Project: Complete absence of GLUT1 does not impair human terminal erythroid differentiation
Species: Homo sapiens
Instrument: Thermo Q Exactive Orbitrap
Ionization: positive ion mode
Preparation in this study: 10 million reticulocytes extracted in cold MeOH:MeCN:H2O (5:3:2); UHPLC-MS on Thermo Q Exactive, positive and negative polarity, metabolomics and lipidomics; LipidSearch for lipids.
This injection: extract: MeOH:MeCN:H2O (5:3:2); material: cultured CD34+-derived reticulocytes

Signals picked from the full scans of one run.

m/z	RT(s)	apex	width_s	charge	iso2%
816.5754	164	1.9e4	22	1	-
399.7633	164	1.1e4	32	-	-
464.1304	164	9.2e3	22	-	-
599.5018	164	6.9e3	4	-	-
862.4281	164	6.9e3	9	-	-
147.9772	164	6.9e3	26	-	-
762.5031	164	2.2e5	15	1	-
431.3513	164	1.1e4	4	-	-
385.3457	164	9.3e3	3	-	-
453.3336	164	8.4e3	3	-	-
480.1565	164	7.4e3	29	-	-
839.5597	164	6.9e3	14	-	-
728.5188	164	6.9e3	7	-	-
157.0833	164	5.5e3	3	-	-
158.0811	164	5.1e3	4	-	-
464.3130	165	3.1e4	6	1	-
116.1436	165	2.5e4	16	-	-
486.2946	165	8.5e3	4	-	-
140.9512	165	8.2e3	21	-	-
824.6497	165	5.6e3	2	-	-
548.3340	165	7.4e3	4	-	-
256.2630	166	2.3e5	2	1	-
561.5039	166	2.3e4	8	-	-
222.1122	166	1.6e4	34	-	-
116.0821	166	6.0e3	10	-	-
336.2773	166	6.0e3	7	-	-
763.5987	166	5.3e3	5	-	-
125.1074	166	1.1e4	12	-	-
154.0974	166	1.1e4	11	-	-
257.1676	166	8.1e3	17	-	-
97.0401	166	6.4e3	5	-	-
71.0612	167	2.3e4	14	-	-
155.1290	167	1.9e4	6	-	-
461.3231	167	1.4e4	2	-	-
100.0398	167	1.2e4	22	-	-
397.7239	167	2.0e4	16	2	-
628.4987	167	1.9e4	4	-	-
407.3515	167	1.6e4	4	-	-
177.1133	167	8.6e3	9	-	-
241.2033	167	7.3e3	12	-	-
103.1315	167	7.0e3	18	-	-
313.2732	167	6.2e3	11	-	-
152.9948	167	4.4e3	5	-	-
99.0558	168	2.0e5	4	-	-
72.0690	168	1.4e5	5	-	-
538.5186	168	7.6e4	8	1	-
560.5005	168	5.7e4	8	-	-
520.5080	168	2.8e4	8	1	-
690.5609	168	1.3e4	29	-	-
131.5335	168	1.1e4	56	-	-
75.0561	168	1.0e4	12	-	-
800.5789	168	8.8e3	9	-	-
165.9908	168	8.4e3	45	-	-
842.4436	168	6.3e3	6	-	-
672.5241	168	6.2e3	3	-	-
647.5111	168	6.0e3	3	-	-
98.0718	168	6.0e4	6	-	-
95.0609	168	4.4e4	6	-	-
584.4722	168	3.9e4	4	1	-
138.0661	168	2.5e4	6	-	-
270.2787	168	1.8e4	2	-	-
343.1309	168	1.4e4	14	-	-
589.4276	168	1.1e4	4	-	-
778.4769	168	1.0e4	14	1	-
410.7315	168	9.7e3	10	-	-
68.9943	168	9.3e3	34	-	-
720.5433	168	7.9e3	17	-	-
114.1028	168	7.8e3	4	-	-
115.0868	168	7.8e3	19	-	-
103.0870	168	6.2e3	4	-	-
540.4464	169	6.5e4	5	1	-
706.5366	169	1.9e4	35	1	-
730.5937	169	1.4e4	33	-	-
775.6366	169	1.0e4	40	-	-
508.1877	169	7.6e3	17	-	-
301.1405	169	6.6e3	7	-	-
800.6479	169	5.7e3	3	-	-
496.4201	169	7.8e4	5	1	-
501.3755	169	3.2e4	5	1	-
545.4017	169	1.5e4	5	1	-
564.3650	169	1.1e4	3	-	-
524.4514	169	9.2e3	3	-	-
117.1388	169	8.0e3	32	-	-
169.9771	169	7.3e3	9	-	-
297.1691	170	1.0e4	2	-	-
87.0047	170	6.9e3	22	-	-
73.0292	170	4.9e3	4	-	-
457.3493	170	8.4e4	5	1	-
452.3939	170	7.4e4	5	1	-
99.0141	170	9.6e3	15	-	-
239.1487	170	7.1e3	4	-	-
408.3678	171	1.2e5	5	1	-
413.3231	171	9.1e4	5	1	-
391.3412	171	3.1e4	5	1	-
436.3991	171	2.7e4	5	-	-
195.1226	171	2.3e4	5	-	-
480.4252	171	1.2e4	5	-	-
171.0992	171	6.1e3	9	-	-
824.6480	171	5.7e3	5	-	-
225.1959	171	5.4e3	5	-	-
369.2971	172	1.2e5	5	1	-
364.3415	172	6.1e4	5	1	-
151.0963	172	4.7e4	5	-	-
392.3728	172	3.1e4	5	1	-
354.3361	172	2.3e4	2	-	-
97.5149	172	1.1e4	36	-	-
325.2708	172	6.1e4	5	1	-
347.3151	172	2.4e4	5	-	-
107.0706	172	1.5e4	5	-	-
90.5075	172	1.3e4	37	-	-
90.0091	172	6.3e3	8	-	-
186.9808	172	5.3e3	5	-	-
878.5762	173	1.2e4	2	-	-
348.3467	173	1.0e4	4	-	-
520.3388	173	4.4e4	6	1	-
122.9642	173	1.7e4	35	-	-
111.5221	173	8.5e3	15	-	-
802.5943	173	6.9e3	15	-	-
666.6027	173	6.1e3	11	-	-
800.6485	173	6.1e3	5	-	-
109.5220	173	5.3e3	5	-	-
221.9936	173	4.7e3	3	-	-
724.5261	174	1.3e5	18	-	-
788.5189	174	9.1e4	20	1	-
163.9904	174	5.9e4	40	-	-
810.5003	174	2.0e4	12	1	-
726.5331	174	1.3e4	14	-	-
542.3209	174	1.2e4	8	-	-
159.9691	174	1.1e4	44	-	-
174.9533	174	8.4e3	37	-	-
686.1796	174	7.7e3	3	-	-
512.4665	174	6.9e3	7	-	-
227.1251	174	6.5e3	11	-	-
367.3354	174	2.5e4	4	-	-
84.0563	174	1.1e4	15	-	-
595.4328	174	8.9e3	3	-	-
89.5073	175	6.5e4	26	-	-
716.5212	175	4.4e4	24	-	-
200.9954	175	1.5e4	27	-	-
303.2889	175	5.5e3	4	-	-
172.9562	175	2.8e4	38	-	-
131.9297	175	1.1e4	38	-	-
112.0635	175	1.0e4	11	-	-
118.0654	175	6.8e3	37	-	-
113.0171	175	6.4e3	11	-	-
99.0558	176	2.1e5	8	-	-
228.1956	176	5.9e4	2	-	-
226.1798	176	4.2e4	2	-	-
408.3078	176	4.0e4	3	-	-
244.1904	176	3.5e4	2	-	-
431.3837	176	2.4e4	2	-	-
209.1534	176	1.6e4	2	-	-
250.1773	176	1.3e4	2	-	-
193.1585	176	8.2e3	13	-	-
101.0350	176	6.8e3	4	-	-
109.1015	176	4.8e3	4	-	-
725.5285	176	4.8e4	17	-	-
205.0169	176	3.8e4	34	-	-
717.5244	176	1.9e4	18	-	-
202.1085	176	5.8e3	6	-	-
141.9585	177	2.4e4	43	-	-
100.5104	177	8.3e3	35	-	-
107.9672	177	7.2e3	12	-	-
102.0747	177	7.0e3	53	-	-
111.0920	177	8.0e4	10	-	-
87.0923	177	7.7e4	5	-	-
97.0765	177	5.1e4	7	-	-
110.0716	177	4.6e4	11	-	-
110.5221	177	3.0e4	14	-	-
153.1133	177	2.9e4	11	-	-
109.0227	177	2.6e4	36	-	-
115.0505	177	1.2e4	15	-	-
117.0661	177	1.0e4	17	-	-
82.0658	177	6.4e3	12	-	-
473.3444	177	6.2e3	8	-	-
129.1023	177	6.2e3	10	-	-
132.0768	177	5.8e3	6	-	-
608.3915	177	5.7e3	2	-	-
393.2191	178	1.8e4	3	-	-
828.5505	178	1.8e4	4	1	-
135.0790	178	1.4e4	16	-	-
728.5188	178	1.2e4	5	-	-
175.0978	178	1.1e4	21	-	-
792.5861	178	1.1e4	4	-	-
141.0850	178	1.1e4	24	-	-
154.0973	178	9.7e3	15	-	-
194.1399	178	8.6e3	9	-	-
164.1011	178	7.3e3	3	-	-
702.2116	178	6.8e3	9	-	-
685.4344	178	1.7e5	10	1	11
680.4791	178	5.7e4	10	1	12
818.6030	178	5.5e4	3	1	-
664.4559	178	4.1e4	11	1	-
326.2836	178	2.3e4	5	-	-
838.5565	178	2.1e4	3	1	-
768.5865	178	1.8e4	3	1	-
794.6012	178	1.4e4	3	-	-
796.5438	178	1.3e4	3	-	-
497.2785	178	1.3e4	4	-	-
334.3099	178	6.9e3	4	-	-
